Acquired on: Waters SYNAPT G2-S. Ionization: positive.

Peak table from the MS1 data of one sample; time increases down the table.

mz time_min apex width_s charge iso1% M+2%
291.070 1.07 1.3e3 16 - - -
157.109 1.07 1.1e3 19 - - -
258.143 1.07 1.0e3 19 - - -
253.123 1.07 8.8e2 20 - - -
479.044 1.07 8.0e2 20 - - -
374.239 1.07 7.5e2 22 - - -
288.997 1.07 7.2e2 16 - - -
620.978 1.07 6.7e2 12 - - -
411.098 1.07 6.7e2 14 - - -
318.105 1.07 6.2e2 7 - - -
562.259 1.07 4.9e2 17 - - -
249.047 1.07 4.7e2 6 - - -
162.077 1.07 4.5e2 11 - - -
291.641 1.07 4.5e2 17 - - -
232.141 1.08 1.4e3 19 - - -
583.015 1.08 1.3e3 9 1 36 -
324.177 1.08 1.0e3 17 - - -
620.971 1.08 7.2e2 16 - - -
169.059 1.08 6.6e2 17 - - -
267.018 1.08 4.5e2 14 - - -
463.064 1.10 2.9e3 16 1 29 20
296.065 1.10 7.8e2 15 - - -
598.987 1.10 7.1e2 23 - - -
427.091 1.10 7.0e2 21 - - -
319.145 1.10 6.6e2 14 - - -
117.074 1.10 6.2e2 22 - - -
323.189 1.10 5.7e2 11 - - -
241.031 1.12 1.8e3 26 - - -
304.158 1.12 1.5e3 12 - - -
163.108 1.12 1.1e3 20 - - -
724.950 1.12 1.0e3 6 - - -
119.084 1.12 8.8e2 5 - - -
455.259 1.12 6.6e2 6 - - -
275.185 1.12 6.6e2 15 - - -
218.142 1.12 5.6e2 8 - - -
320.169 1.12 5.6e2 9 - - -
432.212 1.12 5.3e2 13 - - -
223.070 1.12 5.0e2 8 - - -
387.003 1.12 5.0e2 12 - - -
313.051 1.12 4.8e2 5 - - -
